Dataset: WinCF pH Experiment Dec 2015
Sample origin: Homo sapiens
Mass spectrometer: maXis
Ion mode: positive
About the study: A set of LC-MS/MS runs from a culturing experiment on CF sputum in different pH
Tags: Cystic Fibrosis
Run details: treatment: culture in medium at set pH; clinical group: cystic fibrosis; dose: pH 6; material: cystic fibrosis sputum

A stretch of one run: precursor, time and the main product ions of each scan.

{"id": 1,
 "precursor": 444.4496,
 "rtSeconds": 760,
 "mz_values": [90.9804,109.1089,133.1015,165.0859,175.0449,235.1552,237.2266,254.2895,261.2536,262.9465,282.2794,307.1563,319.3364,326.3084,399.3191,401.3038,442.3991,444.4510],
 "intensity_values": [133,114,116,84,119,84,86,88,119,91,112,82,97,91,105,97,160,999]}

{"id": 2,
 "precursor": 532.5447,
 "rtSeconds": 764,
 "mz_values": [124.0837,194.9996,229.1470,232.2116,268.2934,284.3318,311.3107,325.1833,361.3429,390.6646,399.2891,463.5424,485.4612,511.5081,529.5510,530.5139,530.5447,532.5460],
 "intensity_values": [140,133,133,133,218,142,138,159,157,178,142,178,147,176,320,138,372,999]}

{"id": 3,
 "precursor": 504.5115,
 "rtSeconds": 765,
 "mz_values": [139.0942,150.1025,227.1740,242.2786,247.1266,256.1802,262.9636,265.1797,268.2933,281.9666,282.2904,282.3172,294.2711,437.2650,484.7734,501.5103,502.5009,504.5081],
 "intensity_values": [61,61,64,54,58,63,61,61,67,57,69,65,70,54,58,75,90,999]}

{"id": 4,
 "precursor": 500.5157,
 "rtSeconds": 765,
 "mz_values": [173.0917,211.0858,245.2676,252.2752,267.1613,287.3295,305.2372,305.2616,306.1061,307.2027,331.2516,359.3162,446.3993,479.5226,497.5727,498.5044,498.5779,500.5140],
 "intensity_values": [98,118,102,114,105,105,91,102,93,133,100,111,105,93,999,96,585,779]}

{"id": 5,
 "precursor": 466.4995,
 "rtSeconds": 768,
 "mz_values": [168.0559,179.1044,193.0070,226.2518,242.2449,242.2812,243.2618,245.2696,254.2804,256.2611,272.2984,280.2957,296.3234,298.3244,312.3241,450.4997,464.4777,466.4990],
 "intensity_values": [134,146,150,196,224,178,132,134,174,200,220,338,216,218,220,350,164,999]}

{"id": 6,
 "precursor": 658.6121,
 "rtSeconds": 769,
 "mz_values": [138.1073,144.0667,150.0984,204.0416,252.2228,264.2657,264.8898,290.1990,305.2979,306.2816,311.3050,339.1841,371.2096,381.0407,390.3598,591.4946,656.6167,658.6138],
 "intensity_values": [96,88,115,103,94,109,94,100,98,111,113,111,90,105,90,96,201,999]}

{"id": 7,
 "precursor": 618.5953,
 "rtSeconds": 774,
 "mz_values": [139.1506,175.0931,191.1354,235.2294,247.2018,252.2659,256.2567,264.2651,265.0990,265.2414,265.2673,267.0023,284.1474,284.2910,313.2041,520.5760,532.5071,618.5961],
 "intensity_values": [117,115,128,115,167,128,145,341,124,117,117,141,161,167,124,128,124,999]}

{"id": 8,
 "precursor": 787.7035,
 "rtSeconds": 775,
 "mz_values": [132.1062,184.0428,184.0709,185.0744,216.9129,244.1697,339.3039,368.3520,389.0627,487.3415,494.5732,581.5449,729.5817,784.5862,784.6603,785.6555,785.7032,787.7073],
 "intensity_values": [94,94,999,78,76,72,73,72,74,90,153,74,91,103,74,101,141,344]}

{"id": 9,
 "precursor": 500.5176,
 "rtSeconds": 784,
 "mz_values": [123.0435,178.1022,241.0458,250.1864,254.2749,258.2908,271.3173,283.3305,286.3024,305.2098,386.2646,484.4982,486.4474,497.5454,497.5782,498.3798,498.5667,500.5183],
 "intensity_values": [136,136,183,133,164,189,172,258,169,136,147,197,139,494,921,200,183,999]}

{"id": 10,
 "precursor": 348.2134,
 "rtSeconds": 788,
 "mz_values": [107.0577,148.0861,149.0748,156.1072,165.1123,166.0952,188.9738,206.1408,207.1337,208.1225,230.1380,231.1233,231.1467,247.1372,252.1154,272.1408,275.1003,287.1590],
 "intensity_values": [103,214,81,90,174,100,89,297,83,80,999,170,252,100,81,87,80,87]}

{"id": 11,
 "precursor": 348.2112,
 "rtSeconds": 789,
 "mz_values": [97.0673,107.0574,148.0856,165.1140,166.0946,172.0814,174.9408,187.1142,189.1148,206.1363,207.1266,227.0188,230.1382,244.1797,248.1451,254.0724,254.8366,304.1379],
 "intensity_values": [82,76,343,104,82,68,75,89,93,239,143,70,999,81,213,81,79,92]}

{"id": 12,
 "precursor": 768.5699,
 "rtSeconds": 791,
 "mz_values": [146.9791,151.1495,164.0064,184.0711,186.0742,508.5459,509.5551,563.5308,603.5131,628.5370,707.5057,709.5120,710.5300,721.4694,725.5150,766.5275,766.5730,768.5660],
 "intensity_values": [255,101,924,999,101,113,124,113,112,110,105,270,161,104,100,129,104,254]}

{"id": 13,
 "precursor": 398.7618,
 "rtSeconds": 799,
 "mz_values": [163.0107,184.0720,240.0305,253.1610,256.0081,264.2648,295.1910,300.1576,313.1958,319.1951,320.1976,321.2077,331.2146,337.2009,338.2078,339.2169,355.2076,370.2560],
 "intensity_values": [131,245,125,119,189,146,132,153,110,729,189,304,323,999,202,214,203,157]}

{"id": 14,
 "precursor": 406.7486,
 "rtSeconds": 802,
 "mz_values": [125.0006,184.0682,222.0294,264.2674,295.1916,319.1807,323.2273,329.1737,331.2122,332.2247,333.1539,335.1639,336.1595,337.1714,351.1704,354.1815,355.1910,356.1987],
 "intensity_values": [332,999,251,430,274,237,254,543,615,271,471,912,427,367,309,271,424,289]}

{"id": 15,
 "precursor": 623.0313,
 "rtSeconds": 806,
 "mz_values": [126.0497,184.0784,198.9450,225.0374,254.8399,297.2164,352.9284,365.0450,413.9637,438.0896,484.8360,492.5000,507.2289,507.9366,540.0104,577.9950,588.9046,623.0263],
 "intensity_values": [326,337,314,314,326,320,331,303,354,326,308,354,320,400,423,326,348,999]}
